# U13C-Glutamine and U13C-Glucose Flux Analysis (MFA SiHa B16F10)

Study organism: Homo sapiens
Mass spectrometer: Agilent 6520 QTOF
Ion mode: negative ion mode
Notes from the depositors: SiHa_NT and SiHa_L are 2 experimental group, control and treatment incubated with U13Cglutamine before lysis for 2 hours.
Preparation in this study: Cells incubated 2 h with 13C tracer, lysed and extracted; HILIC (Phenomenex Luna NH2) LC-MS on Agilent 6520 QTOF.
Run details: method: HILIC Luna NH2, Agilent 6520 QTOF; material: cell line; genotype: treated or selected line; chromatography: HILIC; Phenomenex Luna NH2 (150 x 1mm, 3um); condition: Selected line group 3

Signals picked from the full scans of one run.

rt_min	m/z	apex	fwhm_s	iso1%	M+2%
6.38	197.022	1.3e3	20	-	-
6.39	698.511	4.1e3	54	-	-
6.39	391.287	2.9e3	187	-	-
6.39	891.587	2.4e3	44	-	-
6.39	750.538	1.6e3	54	-	-
6.39	635.210	1.3e3	34	60	-
6.39	300.112	1.2e3	10	-	-
6.41	289.063	2.9e3	24	-	-
6.41	348.152	2.7e3	65	-	-
6.41	256.095	1.8e3	48	-	-
6.41	843.600	1.1e3	9	-	-
6.43	388.131	1.6e3	18	-	-
6.43	237.091	1.4e3	35	-	-
6.43	702.511	1.3e3	37	57	-
6.44	267.073	4.4e3	62	-	-
6.44	391.124	3.7e3	44	-	-
6.44	699.509	2.2e3	69	-	-
6.44	215.034	1.9e3	51	-	-
6.44	156.945	1.7e3	84	-	-
6.44	445.205	1.5e3	68	-	-
6.44	432.148	1.3e3	42	45	-
6.46	345.128	3.0e3	33	-	-
6.46	253.021	1.3e3	59	-	-
6.46	239.085	1.2e3	23	-	-
6.48	318.100	3.8e3	62	-	-
6.48	116.962	1.2e3	50	-	-
6.48	291.103	1.2e3	15	-	-
6.49	247.042	4.3e3	43	-	-
6.49	443.133	1.9e3	26	-	-
6.49	367.242	1.7e3	24	-	-
6.49	430.062	1.2e3	32	-	-
6.51	229.093	2.7e3	35	-	-
6.51	574.301	2.7e3	7	-	-
6.51	728.523	1.9e3	47	62	-
6.51	229.139	1.6e3	17	-	-
6.51	91.051	1.1e3	46	-	-
6.53	983.001	2.1e3	23	-	-
6.53	186.974	1.2e3	23	-	-
6.54	258.921	2.5e3	84	-	-
6.54	285.045	2.1e3	40	-	-
6.54	275.106	1.8e3	38	-	-
6.54	331.266	1.8e3	89	-	-
6.54	123.048	1.3e3	13	-	-
6.54	595.288	1.3e3	33	-	-
6.56	571.287	3.0e3	30	-	-
6.56	182.046	2.6e3	24	-	-
6.56	232.923	2.5e3	91	-	-
6.56	139.984	1.4e3	35	-	-
6.56	430.059	1.3e3	11	-	-
6.56	194.938	1.2e3	32	-	-
6.58	136.936	4.3e3	117	-	-
6.58	174.059	3.2e3	48	-	-
6.58	173.957	3.0e3	111	-	-
6.58	335.138	2.0e3	50	-	-
6.58	336.898	1.9e3	78	28	-
6.59	325.031	1.8e3	36	-	-
6.59	442.180	1.7e3	14	-	-
6.59	352.142	1.6e3	44	-	-
6.59	586.331	1.4e3	19	-	-
6.59	253.019	1.3e3	25	-	-
6.61	352.080	3.0e3	62	-	-
6.61	574.297	2.8e3	32	34	25
6.61	286.100	1.3e3	10	-	-
6.62	186.972	1.2e3	51	-	-
6.64	441.133	3.9e3	47	-	-
6.64	263.019	1.8e3	39	-	-
6.64	167.065	1.5e3	35	-	-
6.66	792.570	3.4e3	59	-	-
6.66	572.292	1.4e3	10	-	-
6.66	265.147	1.4e3	53	-	-
6.66	291.108	1.3e3	8	-	-
6.67	174.098	1.6e3	7	-	-
6.69	131.067	2.1e3	9	-	-
6.69	249.032	1.5e3	18	-	-
6.69	279.081	1.2e3	6	-	-
6.72	793.574	1.8e3	45	-	-
6.76	174.955	2.7e3	50	-	-
6.76	848.614	1.3e3	47	-	-
6.77	289.059	2.9e3	44	-	-
6.77	229.096	2.2e3	13	-	-
6.77	292.891	1.9e3	97	-	-
6.79	155.946	2.0e3	101	-	-
6.79	572.286	1.5e3	37	35	-
6.79	854.559	1.3e3	49	61	-
6.81	832.516	3.1e3	23	-	-
6.81	794.554	2.1e3	51	-	-
6.81	599.502	1.6e3	31	-	-
6.84	131.070	3.0e3	25	-	-
6.86	573.483	2.9e3	36	-	-
6.86	173.096	2.4e3	27	-	-
6.86	850.624	2.1e3	42	-	-
6.86	318.102	2.0e3	12	-	-
6.86	833.521	1.8e3	21	-	-
6.86	1041.040	1.5e3	191	-	-
6.89	229.093	2.4e3	17	-	-
6.89	580.505	1.8e3	29	-	-
6.89	115.074	1.6e3	21	-	-
6.89	389.309	1.5e3	8	-	-
6.91	847.611	2.4e3	64	-	-
6.91	285.045	1.6e3	26	-	-
6.92	574.481	3.7e3	35	-	-
6.92	208.071	2.9e3	181	-	-
6.92	291.101	1.9e3	20	-	-
6.92	576.490	1.6e3	36	-	-
6.94	806.500	3.6e3	22	49	-
6.94	790.540	2.4e3	34	-	-
6.94	120.038	1.8e3	115	-	-
6.94	333.116	1.3e3	11	-	-
6.94	143.105	1.3e3	7	-	-
6.94	294.101	1.2e3	27	-	-
6.96	258.919	2.0e3	25	-	-
6.96	599.514	1.5e3	25	-	-
6.97	599.231	3.4e3	93	48	-
6.97	582.510	1.9e3	44	-	-
6.97	352.140	1.4e3	10	-	-
6.97	212.077	1.4e3	30	-	-
6.99	218.023	1.6e3	33	-	-
6.99	276.059	1.6e3	11	-	-
6.99	359.115	1.3e3	67	-	-
7.01	354.031	3.3e3	25	-	-
7.01	809.510	2.6e3	26	-	-
7.02	940.647	3.2e3	42	-	-
7.02	808.511	3.0e3	23	-	-
7.02	537.507	2.0e3	38	-	-
7.02	243.179	1.5e3	29	-	-
7.02	209.068	1.5e3	33	-	-
7.02	345.115	1.4e3	12	-	-
7.02	791.542	1.3e3	21	-	-
7.04	366.149	4.0e3	36	-	-
7.04	157.119	1.9e3	10	-	-
7.04	575.484	1.8e3	32	-	-
7.04	578.498	1.7e3	31	-	-
7.04	811.526	1.3e3	45	-	-
7.04	333.121	1.3e3	6	-	-
7.06	93.034	2.3e3	76	-	-
7.06	227.199	2.2e3	93	-	-
7.06	171.135	1.3e3	11	-	-
7.06	795.560	1.3e3	52	-	-
7.07	335.140	1.4e3	12	-	-
7.09	208.074	2.4e3	10	-	-
7.09	600.527	1.2e3	24	-	-
7.11	211.076	4.0e3	92	-	-
7.11	117.058	1.8e3	15	-	-
7.11	538.509	1.4e3	42	-	-
7.12	272.098	2.4e3	84	-	-
7.12	602.544	1.2e3	42	-	-
7.12	359.120	1.2e3	9	-	-
7.12	600.534	1.2e3	35	-	-
7.14	598.530	1.8e3	41	-	-
7.14	810.525	1.6e3	69	-	-
7.14	280.024	1.5e3	24	-	-
7.14	171.137	1.5e3	54	-	-
7.14	291.096	1.5e3	15	-	-
7.16	399.095	2.7e3	25	-	-
7.17	235.179	2.2e3	95	-	-
7.17	941.650	1.3e3	37	57	-
7.17	174.057	1.3e3	23	-	-
7.17	965.659	1.3e3	55	57	-
7.19	407.154	2.2e3	71	-	-
7.19	466.175	1.7e3	66	47	-
7.19	784.514	1.6e3	34	-	-
7.19	202.100	1.5e3	15	-	-
7.19	384.126	1.5e3	29	-	-
7.19	205.117	1.3e3	26	-	-
7.21	604.551	1.5e3	30	-	-
7.26	173.094	1.9e3	29	-	-
7.27	448.304	2.1e3	70	-	-
7.29	343.037	1.8e3	47	-	-
7.31	597.527	3.3e3	40	-	-
7.31	262.069	2.5e3	61	-	-
7.31	149.028	1.3e3	22	-	-
7.32	619.432	1.9e3	34	-	-
7.32	389.306	1.6e3	84	-	-
7.32	838.540	1.3e3	27	-	-
7.32	202.105	1.2e3	13	-	-
7.34	617.436	1.5e3	33	-	-
7.34	477.162	1.3e3	15	-	-
7.36	272.005	1.2e3	8	-	-
7.36	785.511	1.1e3	23	-	-
7.37	172.096	4.6e3	32	-	-
7.37	381.108	3.8e3	40	19	-
7.39	479.172	1.8e3	77	-	-
7.41	758.499	3.8e3	30	51	-
7.41	228.159	1.5e3	35	-	-
7.42	465.173	4.0e3	85	-	-
7.42	616.429	3.6e3	35	-	-
7.44	177.039	3.5e3	70	-	-
7.46	618.429	3.8e3	38	-	-
7.46	158.081	2.0e3	38	-	-
7.46	419.956	1.8e3	59	-	-
7.46	624.451	1.4e3	34	-	-
7.46	328.065	1.2e3	48	-	-
7.47	98.060	1.3e3	29	-	-
7.51	120.039	1.4e3	21	-	-
7.51	622.445	1.2e3	33	-	-
7.52	174.102	3.2e3	32	-	-
7.56	543.013	1.9e3	56	-	-
7.56	620.437	1.4e3	33	-	-
7.56	276.055	1.3e3	17	-	-
7.56	477.164	1.2e3	45	-	-
7.57	152.001	2.8e3	21	-	-
7.57	733.485	2.0e3	37	-	-
7.57	885.586	1.8e3	51	53	-
7.57	173.096	1.3e3	12	-	-
7.59	485.079	1.3e3	20	41	88
7.59	203.047	1.2e3	10	-	-
7.61	228.159	1.9e3	18	-	-
7.67	846.599	2.4e3	82	-	-
7.67	277.079	1.2e3	15	-	-
7.69	148.039	1.6e3	8	-	-
7.72	401.944	1.6e3	43	-	-
7.74	121.028	1.8e3	43	-	-
7.74	718.529	1.7e3	47	-	-
7.74	880.021	1.4e3	110	-	-
7.76	837.545	2.7e3	65	-	-
7.76	841.541	1.1e3	41	-	-
7.77	275.102	1.5e3	33	-	-
7.77	220.061	1.1e3	24	-	-
7.79	164.067	1.7e3	20	-	-
7.79	321.105	1.5e3	26	-	-
7.81	833.601	1.8e3	62	-	-
7.81	834.556	1.5e3	10	-	-
7.82	717.525	4.5e3	44	-	-
7.82	79.956	2.9e3	39	-	-
7.82	276.051	1.2e3	8	-	-
7.86	289.057	1.9e3	23	-	-
7.86	773.532	1.5e3	33	-	-
7.87	134.058	2.9e3	49	-	-
7.87	272.004	1.7e3	47	-	-
7.87	522.033	1.5e3	41	-	-
7.87	725.528	1.4e3	44	-	-
7.89	1021.091	1.1e3	35	-	-
7.91	771.060	3.6e3	40	-	-
7.91	626.061	1.8e3	37	-	-
7.91	625.066	1.3e3	34	-	-
7.91	118.148	1.2e3	12	-	-
7.92	767.539	1.3e3	52	-	-
7.92	434.124	1.2e3	20	-	-
7.94	179.051	2.6e3	46	-	-
7.94	208.067	1.9e3	9	-	-
7.94	746.508	1.5e3	41	-	-
7.94	999.108	1.4e3	29	37	48
7.96	147.063	2.5e3	46	-	-
7.96	724.526	2.5e3	48	-	-
7.96	876.090	2.3e3	25	28	21
7.96	848.555	1.7e3	34	60	-
7.96	787.035	1.2e3	42	-	-
7.97	251.017	3.0e3	42	-	-
7.99	374.034	3.1e3	41	17	21
7.99	766.536	2.4e3	48	-	-
7.99	896.074	2.2e3	39	-	-
7.99	646.044	2.0e3	42	-	-
7.99	131.078	1.2e3	22	-	-
8.01	744.543	2.9e3	63	-	-
8.01	910.603	2.2e3	58	-	-
8.01	168.021	1.3e3	35	-	-
8.01	231.131	1.2e3	29	-	-
8.01	747.511	1.2e3	43	-	-
8.02	751.076	2.9e3	27	24	-
8.02	250.023	2.2e3	47	-	-
8.02	875.096	1.4e3	28	-	-
8.02	773.058	1.3e3	34	-	-
8.02	792.555	1.2e3	57	-	-
8.04	177.036	3.1e3	39	-	-
8.04	537.004	2.4e3	50	-	-
8.06	523.028	1.9e3	45	-	-
8.07	763.522	3.7e3	40	45	18
8.07	909.600	3.5e3	60	-	-
8.07	745.544	1.5e3	60	-	-
8.11	133.048	1.7e3	19	-	-
8.11	859.617	1.4e3	51	-	-
8.11	401.945	1.4e3	15	-	-
8.12	272.999	2.3e3	61	-	-
8.14	867.562	1.9e3	45	-	-
8.16	164.068	1.4e3	21	-	-
8.16	281.017	1.4e3	16	-	-
8.17	877.628	1.5e3	39	61	28
8.17	304.127	1.2e3	5	-	-
8.19	330.119	3.0e3	25	-	-
8.19	813.546	2.2e3	66	-	-
8.19	203.049	1.9e3	22	-	-
8.19	215.060	1.8e3	12	-	-
8.19	292.016	1.2e3	22	-	-
8.21	903.643	1.6e3	24	-	-
8.21	325.097	1.3e3	13	-	-
8.22	196.025	2.8e3	48	-	-
8.22	286.097	2.0e3	68	-	-
8.22	132.010	1.4e3	14	-	-
8.22	281.020	1.4e3	30	-	-
8.24	259.088	3.1e3	7	-	-
8.24	248.968	2.7e3	11	-	-
8.26	259.091	3.2e3	26	-	-
8.27	417.998	1.8e3	46	-	-
8.27	289.057	1.6e3	23	-	-
8.31	307.107	1.2e3	38	-	-
8.36	157.120	1.6e3	48	-	-
8.36	328.149	1.2e3	61	-	-
8.39	846.589	1.6e3	31	-	-
8.39	265.136	1.4e3	26	-	-
8.39	276.046	1.4e3	6	-	-
8.39	120.043	1.4e3	58	-	-
8.41	330.103	1.6e3	6	-	-
8.41	183.959	1.4e3	23	-	-
8.41	222.032	1.2e3	9	-	-
8.42	181.962	3.4e3	27	-	-
8.46	211.074	1.4e3	13	-	-
8.47	823.566	2.0e3	53	-	-
8.47	259.095	1.4e3	9	-	-
8.51	248.040	2.4e3	14	-	-
8.52	795.550	3.1e3	75	-	-
8.54	263.051	1.9e3	5	-	-
8.56	276.050	1.5e3	12	-	-
8.57	339.031	3.0e3	52	-	-
8.61	326.028	1.8e3	48	-	-
8.61	341.030	1.4e3	51	-	-
8.61	682.576	1.2e3	71	-	-
8.62	347.087	2.2e3	27	-	-
8.64	316.059	1.3e3	25	-	-
8.67	801.547	1.3e3	57	-	-
8.67	769.552	1.1e3	64	-	-
8.69	821.566	3.7e3	53	-	-
8.69	822.563	3.2e3	55	-	-
8.69	391.118	1.8e3	43	-	-
8.69	637.207	1.7e3	78	-	-
8.71	796.548	3.0e3	72	49	-
8.71	636.210	1.5e3	79	-	-
8.72	389.116	3.2e3	10	-	-
8.77	124.993	3.0e3	23	-	-
8.77	330.094	1.7e3	7	-	-
8.77	792.552	1.2e3	9	-	-
8.79	248.969	3.1e3	72	-	-
8.79	800.542	2.4e3	55	-	-
8.81	750.542	2.5e3	87	60	-
8.81	768.549	2.1e3	110	-	-
8.81	204.061	2.0e3	18	-	-
8.81	444.132	1.7e3	52	-	-
8.82	178.004	1.7e3	25	-	-
8.82	574.491	1.4e3	69	-	-
8.84	775.533	2.8e3	73	-	-
8.84	176.035	2.4e3	8	-	-
8.84	728.547	1.2e3	41	-	-
8.86	176.006	3.1e3	45	-	-
8.86	702.533	2.5e3	64	-	-
8.86	778.557	1.8e3	51	-	-
8.86	227.197	1.3e3	26	-	-
8.86	445.207	1.2e3	12	-	-
8.87	178.047	1.6e3	9	-	-
8.87	787.535	1.2e3	15	-	-
8.89	727.545	3.1e3	83	-	-
8.91	846.575	1.6e3	16	51	-
8.91	217.112	1.5e3	13	-	-
8.92	776.551	1.7e3	87	66	-
8.92	804.601	1.3e3	7	-	-
8.96	245.091	1.8e3	47	-	-
8.96	312.904	1.5e3	25	-	-
8.99	519.112	2.1e3	30	40	60
8.99	754.549	1.6e3	82	56	-
9.01	327.025	3.2e3	48	-	-
9.01	263.051	2.7e3	32	-	-
9.01	551.177	1.9e3	58	-	-
9.01	289.064	1.4e3	19	-	-
9.02	132.009	1.3e3	27	-	-
9.02	343.094	1.2e3	21	-	-
9.02	545.161	1.2e3	8	-	-
9.04	390.121	1.2e3	39	-	-
9.06	846.558	1.4e3	22	-	-
9.06	187.105	1.4e3	74	-	-
9.06	217.066	1.2e3	9	-	-
9.07	635.207	2.7e3	104	-	-
9.09	288.065	3.2e3	99	-	-
9.09	405.146	1.5e3	50	-	-
9.11	389.119	3.7e3	52	-	-
9.11	332.073	2.8e3	31	-	-
9.12	557.198	3.0e3	59	-	-
9.12	327.029	2.7e3	19	-	-
9.12	339.036	2.2e3	16	-	-
9.12	359.105	1.1e3	21	-	-
9.14	402.133	1.5e3	33	-	-
9.16	234.077	3.0e3	41	-	-
9.16	304.063	2.4e3	81	-	-
9.17	347.088	3.0e3	75	33	27
9.17	215.068	2.5e3	26	-	-
9.17	444.138	1.5e3	16	-	-
9.19	276.048	2.3e3	64	-	-
9.19	539.139	2.3e3	51	-	-
9.19	559.200	1.5e3	40	-	-
9.21	256.098	1.7e3	45	-	-
9.21	391.124	1.6e3	46	-	-
9.21	372.139	1.6e3	43	-	-
9.21	997.012	1.5e3	47	-	-
9.21	217.114	1.5e3	37	-	-
9.21	130.071	1.2e3	8	-	-
9.24	236.083	2.2e3	57	-	-
9.24	220.071	1.4e3	14	-	-
9.26	368.243	1.6e3	84	-	-
9.26	286.102	1.4e3	7	-	-
9.26	571.494	1.2e3	68	-	-
9.26	326.033	1.2e3	39	-	-
9.27	415.169	1.4e3	14	-	-
9.27	260.917	1.2e3	13	-	-
